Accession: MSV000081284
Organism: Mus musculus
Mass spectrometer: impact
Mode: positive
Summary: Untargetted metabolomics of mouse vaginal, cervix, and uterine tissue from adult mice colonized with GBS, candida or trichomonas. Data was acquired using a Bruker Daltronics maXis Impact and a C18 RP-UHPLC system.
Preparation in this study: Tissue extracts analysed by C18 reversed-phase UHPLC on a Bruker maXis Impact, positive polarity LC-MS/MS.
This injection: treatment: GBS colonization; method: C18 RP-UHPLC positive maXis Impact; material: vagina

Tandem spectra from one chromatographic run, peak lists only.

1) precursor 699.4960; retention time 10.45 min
strong (>30%): 311.285 699.496
medium (5-30%): 226.946 312.289 359.208 696.632 696.773 697.113 697.633
weak (<5%): 90.973 95.083 146.977 158.961 184.070 309.272 313.293 341.293 360.217 415.239 416.241 559.386 629.459 673.099 673.427 673.770 696.425 697.444 697.774 697.958

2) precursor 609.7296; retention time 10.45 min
strong (>30%): 609.731
medium (5-30%): 283.254
weak (<5%): 311.289 326.294

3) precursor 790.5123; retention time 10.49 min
strong (>30%): 184.069 649.500 650.504
medium (5-30%): 185.072 265.246 339.281 354.269 651.506
weak (<5%): 86.095 91.052 95.083 97.098 109.099 119.083 121.099 124.993 131.083 133.098 135.113 145.096 157.098 186.072 308.284 385.265 480.293 647.472 649.332 649.378 652.519 744.433 786.570 787.505 787.577 788.491 788.582 790.521

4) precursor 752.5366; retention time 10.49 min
strong (>30%): 184.068 361.264 362.265
medium (5-30%): 93.067 95.083 185.073 203.175 294.309 307.291 363.269 389.291 392.282 611.518 613.531 750.487 750.568 750.815
weak (<5%): 81.065 91.054 105.069 109.098 119.084 121.098 129.051 133.098 149.131 161.127 175.145 189.158 269.218 295.312 389.258 393.288 609.499 612.525 749.484

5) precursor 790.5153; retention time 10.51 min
strong (>30%): 184.069 649.501 650.503
medium (5-30%): 185.072 354.272 651.510 787.572 788.492
weak (<5%): 81.068 86.095 109.100 117.066 120.964 121.096 135.116 146.977 149.129 161.125 164.003 186.073 201.159 247.236 265.248 339.278 355.277 385.266 645.465 646.470 647.473 649.377 653.535 731.480 732.468 786.568 787.483 788.567

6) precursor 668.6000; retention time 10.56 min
strong (>30%): 283.256 311.286 668.597
medium (5-30%): 284.259 312.289
weak (<5%): 146.908 162.905 226.945 232.901 285.259 313.297

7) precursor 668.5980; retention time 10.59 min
strong (>30%): 283.255 311.286 668.598
medium (5-30%): 284.258 312.289
weak (<5%): 226.946 285.260 297.270 298.275 313.293 629.351 643.755

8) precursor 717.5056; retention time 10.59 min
strong (>30%): 717.504
medium (5-30%): 335.210 397.264 461.273 715.494
weak (<5%): 184.068 226.945 336.212 383.307 431.773 629.450 630.463 714.521

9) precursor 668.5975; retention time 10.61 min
strong (>30%): 283.255 311.286 668.598
medium (5-30%): 284.258 312.289
weak (<5%): 226.945 285.261 313.291 629.356 643.757

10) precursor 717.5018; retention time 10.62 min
strong (>30%): 715.489 717.506
medium (5-30%): 184.068 226.944 333.194 335.207 397.260 461.273 629.460
weak (<5%): 239.232 330.880 336.215 383.303 398.263 432.259 459.256 577.505 578.500 627.457 630.456 692.117 692.446 692.772 693.129 714.520

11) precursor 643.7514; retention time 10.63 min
strong (>30%): 643.750
medium (5-30%): 283.257
weak (<5%): 255.225 284.258 311.287 312.286 640.413 640.553 641.447 641.569 641.908

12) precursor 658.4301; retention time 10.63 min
strong (>30%): 283.255 655.584 658.428
medium (5-30%): 269.240 270.240 284.259 297.274 298.272 311.283 312.288 313.293 319.217 320.220 321.233 370.321 371.329 375.238 398.352 399.352 654.579 655.463 656.473 656.554
weak (<5%): 226.942 656.426
